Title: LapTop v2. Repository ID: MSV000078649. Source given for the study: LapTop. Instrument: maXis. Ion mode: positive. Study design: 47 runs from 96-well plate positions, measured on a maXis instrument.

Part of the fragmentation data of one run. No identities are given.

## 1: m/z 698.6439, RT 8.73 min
m/z 146.088|0.188; 151.135|0.199; 159.001|0.221; 177.127|0.185; 226.992|1.000; 311.323|0.199; 320.267|0.225; 359.953|0.185; 361.158|0.188; 362.996|0.257; 385.292|0.196; 415.886|0.188; 417.319|0.322; 418.345|0.196; 431.001|0.228; 563.625|0.181; 631.551|0.188; 643.549|0.239; 669.593|0.181; 673.263|0.185; 673.921|0.225; 682.585|0.192; 692.314|0.275; 695.130|0.206; 695.504|0.337; 696.071|0.181; 696.641|0.214; 696.955|0.337

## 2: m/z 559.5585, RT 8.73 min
m/z 132.114|0.096; 133.131|0.103; 133.947|0.098; 145.819|0.083; 161.128|0.098; 191.146|0.109; 222.949|0.079; 225.140|0.079; 230.130|0.081; 247.008|0.085; 247.121|0.076; 261.193|0.299; 263.208|0.083; 273.197|0.079; 275.213|1.000; 275.779|0.090; 276.217|0.249; 276.787|0.100; 277.221|0.103; 303.253|0.122; 319.257|0.098; 359.331|0.144; 411.424|0.087; 412.439|0.096; 489.427|0.087; 513.502|0.094; 516.390|0.083; 528.467|0.079

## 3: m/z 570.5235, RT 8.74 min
m/z 63.052|0.611; 130.011|0.567; 134.131|0.511; 158.994|0.622; 228.002|0.455; 231.147|0.622; 261.188|0.478; 270.298|0.533; 287.213|0.567; 289.196|0.467; 293.236|0.600; 294.231|0.467; 295.994|0.455; 303.201|0.522; 310.275|0.478; 313.337|0.489; 317.229|0.567; 409.402|0.522; 467.517|0.622; 499.365|0.600; 524.821|0.500; 538.009|0.467; 551.646|0.489; 565.076|0.489; 565.544|0.589; 567.366|0.555; 567.432|0.522; 568.994|1.000

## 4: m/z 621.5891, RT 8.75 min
m/z 121.121|0.180; 131.117|0.172; 137.098|0.240; 140.075|0.244; 153.115|0.199; 158.997|0.255; 168.142|0.232; 195.134|0.217; 196.169|0.169; 210.155|0.206; 211.135|0.495; 226.995|0.270; 312.354|0.191; 327.376|0.176; 334.739|0.199; 335.255|0.191; 362.306|0.169; 366.208|0.180; 433.433|0.405; 527.868|0.172; 548.429|0.221; 589.500|0.176; 608.196|0.169; 618.524|0.176; 618.566|0.266; 619.212|0.225; 619.582|1.000; 619.641|0.180

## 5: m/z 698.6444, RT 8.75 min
m/z 111.103|0.438; 149.085|0.421; 158.987|0.562; 217.169|0.471; 225.204|0.463; 226.997|0.934; 266.018|0.487; 317.240|0.463; 337.169|0.463; 347.285|0.529; 362.997|0.595; 415.287|0.653; 417.318|0.826; 431.003|0.496; 553.498|0.471; 619.712|0.455; 629.581|1.000; 631.575|0.504; 631.618|0.430; 665.559|0.463; 670.600|0.479; 677.971|0.438; 695.768|0.463; 696.595|0.545; 696.649|0.851; 696.961|0.446; 697.020|0.463; 697.139|0.430

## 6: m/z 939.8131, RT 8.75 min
m/z 147.013|0.156; 168.137|0.156; 191.149|0.168; 226.996|0.301; 317.229|0.335; 347.161|0.398; 362.998|0.159; 365.175|0.310; 405.215|0.440; 407.862|0.173; 430.998|0.227; 473.434|0.193; 497.405|0.284; 521.411|0.435; 631.534|0.165; 659.504|0.398; 660.512|0.384; 661.493|0.222; 676.594|0.171; 683.498|1.000; 684.511|0.384; 764.711|0.176; 777.693|0.341; 779.733|0.219; 854.068|0.190; 871.780|0.159; 937.831|0.159; 937.852|0.159

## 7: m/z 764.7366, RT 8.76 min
m/z 101.107|0.500; 151.143|0.471; 158.990|0.702; 198.014|0.519; 203.109|0.490; 218.961|0.798; 227.013|0.461; 248.214|0.538; 263.171|0.452; 283.321|0.519; 288.314|0.481; 293.019|0.490; 321.270|0.481; 348.373|0.510; 350.823|0.461; 367.286|0.490; 429.372|0.452; 482.409|1.000; 545.508|0.471; 665.883|0.490; 680.116|0.481; 729.637|0.471; 743.784|0.490; 746.710|0.461; 760.668|0.471; 762.322|0.529; 762.703|0.981; 763.196|0.471

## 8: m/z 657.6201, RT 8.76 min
m/z 61.890|0.048; 158.992|0.060; 175.016|0.051; 186.164|0.048; 217.160|0.053; 226.994|0.083; 235.163|0.055; 265.239|0.050; 266.025|0.052; 358.279|0.059; 360.341|0.062; 365.214|0.052; 375.314|0.057; 398.709|0.050; 399.909|0.054; 401.312|1.000; 401.380|0.058; 402.315|0.414; 403.324|0.067; 484.484|0.056; 515.473|0.049; 580.664|0.050; 589.571|0.095; 616.261|0.049; 637.069|0.050; 637.566|0.068; 645.595|0.050; 655.600|0.092

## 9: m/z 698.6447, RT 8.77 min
m/z 159.000|0.011; 227.004|0.025; 363.007|0.015; 377.336|0.013; 383.418|0.007; 415.307|0.014; 427.982|0.008; 431.007|0.009; 443.350|0.007; 445.365|0.009; 496.512|0.007; 545.592|0.007; 602.878|0.007; 629.529|0.010; 661.612|0.009; 673.285|0.008; 677.005|0.009; 677.642|0.007; 680.902|0.007; 683.114|0.012; 689.115|0.007; 695.326|0.007; 696.639|0.009; 696.734|0.009; 696.796|0.007; 697.001|0.022; 697.142|0.012; 698.653|1.000

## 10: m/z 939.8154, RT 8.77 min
m/z 97.051|0.090; 159.003|0.132; 165.930|0.102; 227.003|0.421; 235.168|0.099; 243.140|0.135; 266.033|0.090; 285.057|0.099; 347.185|0.141; 363.002|0.152; 373.249|0.094; 405.237|0.109; 431.014|0.094; 497.425|0.090; 599.465|0.095; 601.597|0.119; 613.578|0.119; 631.576|0.149; 660.510|0.095; 661.588|0.090; 683.528|0.338; 684.526|0.144; 685.544|0.127; 764.742|0.125; 779.722|0.117; 881.785|0.097; 937.918|0.099; 939.822|1.000

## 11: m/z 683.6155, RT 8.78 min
m/z 132.089|0.390; 167.108|0.473; 185.185|0.425; 223.182|0.500; 227.006|0.473; 231.252|0.651; 243.235|0.589; 272.258|0.411; 278.027|0.610; 285.296|0.383; 355.946|0.397; 361.318|0.541; 362.333|0.418; 379.344|0.445; 396.457|0.383; 399.311|0.479; 401.324|1.000; 402.324|0.445; 429.373|0.466; 545.543|0.411; 623.894|0.390; 666.865|0.390; 679.651|0.500; 680.701|0.431; 680.933|0.411; 681.626|0.760; 681.667|0.521; 681.731|0.411

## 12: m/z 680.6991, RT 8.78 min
m/z 146.108|0.177; 151.146|0.152; 179.143|0.146; 196.167|0.155; 201.221|0.155; 265.181|0.149; 267.185|0.335; 297.337|0.152; 329.333|0.189; 337.288|0.208; 362.330|0.155; 365.233|0.525; 367.264|0.152; 380.126|0.155; 397.477|0.171; 399.297|0.230; 401.326|1.000; 426.375|0.152; 574.991|0.158; 597.582|0.155; 603.055|0.171; 656.293|0.183; 660.631|0.397; 661.609|0.261; 676.612|0.161; 677.641|0.428; 678.605|0.177; 678.664|0.391

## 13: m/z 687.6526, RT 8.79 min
m/z 145.134|0.145; 157.168|0.128; 173.202|0.205; 174.205|0.168; 209.125|0.153; 211.149|0.128; 214.207|0.188; 227.003|0.303; 231.254|0.226; 243.229|0.130; 301.288|0.153; 353.138|0.133; 401.319|0.714; 402.317|0.318; 403.326|0.278; 403.333|0.170; 499.094|0.133; 545.480|0.128; 619.669|0.145; 633.492|0.128; 683.632|0.333; 684.129|0.531; 684.633|0.749; 685.126|0.191; 685.593|1.000; 685.672|0.862; 686.101|0.128; 687.657|0.586

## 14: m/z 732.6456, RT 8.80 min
m/z 129.117|0.058; 193.175|0.055; 227.011|0.148; 279.151|0.063; 335.172|0.063; 363.019|0.082; 415.341|0.078; 431.025|0.080; 445.403|0.056; 447.380|0.055; 470.053|0.079; 473.020|0.055; 499.041|0.067; 552.556|0.059; 697.663|0.087; 698.666|1.000; 698.927|0.059; 699.166|0.774; 699.671|0.421; 699.782|0.061; 700.175|0.095; 700.662|0.073; 707.018|0.083; 713.183|0.058; 713.672|0.090; 729.055|0.066; 729.714|0.113; 730.713|0.160

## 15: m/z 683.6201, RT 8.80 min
m/z 115.143|0.177; 139.101|0.162; 164.958|0.157; 173.203|0.197; 189.198|0.174; 222.037|0.151; 243.234|0.188; 267.196|0.202; 297.368|0.165; 337.186|0.219; 399.316|0.165; 401.338|1.000; 403.315|0.168; 403.353|0.171; 427.360|0.151; 427.410|0.151; 429.379|0.248; 429.390|0.157; 562.812|0.177; 608.549|0.148; 616.699|0.179; 651.618|0.148; 680.667|0.165; 680.685|0.151; 680.754|0.154; 681.652|0.279; 681.669|0.248; 681.683|0.179

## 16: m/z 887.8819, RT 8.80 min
m/z 159.008|0.783; 166.962|0.403; 189.095|0.411; 227.008|0.923; 236.214|0.388; 243.160|0.442; 291.265|0.643; 332.270|0.395; 337.225|0.372; 349.300|0.449; 403.344|0.372; 479.403|0.403; 489.479|0.388; 559.496|0.372; 571.562|0.395; 601.598|0.473; 629.554|0.465; 630.543|0.543; 631.582|1.000; 643.592|0.457; 699.179|0.380; 737.812|0.480; 747.721|0.465; 749.205|0.388; 785.790|0.388; 883.904|0.403; 884.912|0.403; 885.888|1.000

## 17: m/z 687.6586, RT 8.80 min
m/z 130.021|0.149; 173.200|0.231; 174.204|0.149; 179.218|0.144; 185.178|0.561; 223.153|0.221; 231.261|0.234; 266.031|0.218; 324.077|0.138; 333.247|0.138; 333.300|0.173; 359.315|0.234; 359.368|0.138; 401.330|0.497; 402.337|0.141; 403.347|0.423; 405.322|0.213; 431.385|0.160; 654.123|0.149; 656.684|0.157; 657.270|0.149; 683.667|0.194; 684.149|0.415; 684.647|0.431; 685.149|0.364; 685.620|1.000; 685.677|0.950; 687.667|0.811

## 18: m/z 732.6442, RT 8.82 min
m/z 49.050|0.025; 129.048|0.024; 135.120|0.025; 177.150|0.028; 226.991|0.158; 253.200|0.024; 266.025|0.024; 310.218|0.024; 377.281|0.025; 430.990|0.050; 445.345|0.034; 479.375|0.026; 498.988|0.024; 588.566|0.026; 663.572|0.038; 664.264|0.031; 687.603|0.027; 698.099|0.027; 698.323|0.026; 698.613|1.000; 699.115|0.540; 699.614|0.393; 700.121|0.077; 700.660|0.031; 702.405|0.030; 708.642|0.031; 729.665|0.072; 730.654|0.060

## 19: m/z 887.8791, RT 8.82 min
m/z 118.097|0.272; 135.148|0.276; 149.083|0.217; 158.994|0.444; 175.144|0.217; 191.141|0.412; 199.027|0.226; 226.997|0.330; 231.147|0.222; 237.031|0.231; 266.014|0.330; 402.023|0.222; 416.120|0.235; 559.430|0.222; 605.969|0.267; 610.476|0.231; 615.503|0.281; 629.520|0.407; 631.543|0.597; 690.550|0.276; 697.602|0.321; 700.694|0.222; 710.111|0.240; 748.201|0.312; 884.738|0.272; 884.787|0.244; 885.776|0.715; 885.828|1.000

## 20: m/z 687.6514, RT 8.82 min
m/z 173.184|0.352; 185.167|0.320; 198.016|0.181; 214.194|0.383; 217.141|0.195; 226.991|0.415; 263.175|0.307; 317.230|0.199; 371.312|0.216; 390.312|0.209; 401.309|0.247; 402.305|0.282; 405.305|0.369; 405.333|0.247; 429.345|0.418; 431.332|0.188; 494.930|0.185; 563.498|0.206; 590.531|0.185; 617.570|0.202; 661.093|0.185; 683.588|0.188; 684.092|0.812; 684.588|0.861; 685.565|0.717; 685.599|1.000; 685.606|0.982; 685.689|0.272

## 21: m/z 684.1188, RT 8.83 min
m/z 115.134|0.500; 173.186|0.750; 175.169|0.595; 185.172|0.500; 200.145|0.483; 214.196|0.500; 226.987|0.656; 231.233|0.673; 231.256|0.535; 236.135|0.448; 238.998|0.500; 243.223|0.440; 327.250|0.517; 371.304|0.638; 397.292|0.578; 401.302|1.000; 402.302|0.836; 403.315|0.664; 429.356|0.776; 593.507|0.448; 617.554|0.733; 624.575|0.543; 626.211|0.474; 681.590|0.828; 681.677|0.638; 681.895|0.517; 682.271|0.448; 682.593|0.561

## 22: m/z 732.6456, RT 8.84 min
m/z 226.998|0.209; 228.852|0.046; 243.995|0.043; 244.216|0.048; 276.321|0.041; 362.996|0.057; 365.213|0.042; 419.322|0.062; 446.342|0.051; 475.400|0.057; 515.506|0.041; 664.627|0.046; 664.668|0.056; 698.489|0.041; 698.625|1.000; 698.719|0.044; 699.127|0.722; 699.215|0.044; 699.362|0.045; 699.628|0.535; 700.130|0.163; 700.626|0.070; 701.096|0.042; 706.268|0.050; 729.662|0.117; 729.755|0.046; 730.659|0.088; 730.949|0.053

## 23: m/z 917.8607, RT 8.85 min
m/z 226.996|0.608; 227.238|0.265; 231.253|0.296; 232.956|0.259; 235.137|0.291; 266.014|1.000; 300.692|0.243; 303.212|0.249; 349.006|0.291; 361.370|0.254; 447.393|0.296; 475.459|0.259; 515.972|0.254; 567.002|0.386; 644.541|0.339; 702.995|0.249; 710.211|0.291; 844.281|0.280; 846.791|0.270; 876.302|0.249; 878.628|0.249; 907.522|0.275; 913.824|0.254; 914.820|0.370; 915.785|0.682; 915.842|0.529; 915.870|0.603; 915.986|0.328

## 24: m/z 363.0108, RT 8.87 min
m/z 58.081|0.262; 90.997|0.246; 105.054|0.214; 119.113|0.251; 158.998|0.647; 161.055|0.251; 163.110|0.203; 181.130|0.257; 215.110|0.150; 226.999|1.000; 243.155|0.251; 252.199|0.230; 278.246|0.155; 290.038|0.144; 295.001|0.193; 298.151|0.155; 317.265|0.214; 319.835|0.198; 322.040|0.246; 322.305|0.193; 323.208|0.155; 324.225|0.225; 347.176|0.171; 347.261|0.182; 360.670|0.241; 361.265|0.166; 361.317|0.262

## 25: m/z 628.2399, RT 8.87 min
m/z 99.097|0.496; 122.019|0.477; 159.004|0.532; 175.184|0.505; 195.186|0.432; 211.140|0.793; 212.144|0.523; 227.014|0.811; 287.177|0.487; 315.216|0.577; 317.236|0.451; 329.120|0.468; 341.281|0.496; 343.233|0.432; 345.277|1.000; 346.275|0.676; 347.298|0.541; 371.332|0.856; 425.389|0.496; 487.941|0.550; 510.300|0.468; 585.107|0.460; 596.869|0.649; 608.979|0.658; 624.569|0.477; 625.664|0.667; 626.568|0.442; 626.624|0.730

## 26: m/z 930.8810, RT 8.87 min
m/z 117.114|0.356; 182.161|0.371; 185.177|0.394; 191.151|0.394; 226.999|0.872; 256.166|0.424; 261.200|0.348; 323.169|0.386; 361.323|0.356; 431.002|0.614; 453.408|0.394; 462.338|0.379; 523.561|0.371; 561.553|0.356; 574.439|0.394; 624.978|0.348; 674.653|0.386; 693.078|0.409; 866.602|0.440; 896.804|0.432; 924.644|0.386; 926.861|0.606; 927.058|0.462; 927.737|0.394; 927.858|1.000; 927.896|0.902; 927.999|0.485; 928.862|0.856

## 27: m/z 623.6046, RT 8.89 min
m/z 95.110|0.108; 95.132|0.118; 109.125|0.167; 120.104|0.118; 144.065|0.090; 145.135|0.224; 147.153|0.094; 151.183|0.102; 161.166|0.108; 173.173|0.147; 184.166|0.088; 187.194|0.104; 190.230|0.114; 195.133|0.090; 211.141|1.000; 213.151|0.098; 215.112|0.108; 227.006|0.100; 249.267|0.106; 285.186|0.096; 327.300|0.090; 395.456|0.177; 396.462|0.180; 469.481|0.100; 476.466|0.153; 621.568|0.092; 621.603|0.192; 623.603|0.908

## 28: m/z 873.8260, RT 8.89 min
m/z 119.112|0.065; 130.015|0.112; 133.148|0.065; 147.115|0.069; 158.994|0.089; 226.998|0.263; 266.029|0.150; 319.298|0.065; 405.313|0.068; 431.018|0.088; 470.031|0.073; 587.496|0.141; 595.409|0.064; 615.566|0.189; 616.593|0.068; 617.566|0.067; 627.607|0.084; 699.782|0.065; 801.793|0.080; 805.757|0.065; 843.785|0.213; 844.296|0.167; 845.201|0.074; 869.875|0.084; 870.838|0.105; 871.803|0.110; 871.856|0.164; 873.820|1.000

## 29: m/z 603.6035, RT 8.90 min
m/z 109.131|0.135; 130.015|0.225; 159.006|0.245; 161.003|0.110; 199.016|0.118; 222.028|0.144; 227.001|0.251; 266.021|0.239; 289.070|0.141; 306.244|0.144; 307.250|0.118; 317.250|0.152; 319.262|1.000; 320.267|0.200; 332.266|0.130; 347.287|0.121; 364.137|0.130; 375.330|0.149; 401.391|0.113; 413.465|0.115; 551.748|0.132; 599.560|0.118; 601.066|0.113; 601.475|0.152; 601.568|0.146; 601.583|0.144; 601.599|0.271; 601.678|0.186

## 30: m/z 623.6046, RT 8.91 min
m/z 57.942|0.084; 105.090|0.082; 123.146|0.134; 130.024|0.092; 133.134|0.128; 143.116|0.084; 145.134|0.300; 147.151|0.116; 157.162|0.091; 159.148|0.117; 160.150|0.082; 175.190|0.092; 181.149|0.089; 187.186|0.092; 189.199|0.082; 199.192|0.097; 211.142|1.000; 239.234|0.082; 275.343|0.089; 285.080|0.084; 390.351|0.086; 395.458|0.398; 397.479|0.138; 458.429|0.116; 620.606|0.082; 620.901|0.104; 621.594|0.101; 623.608|0.725
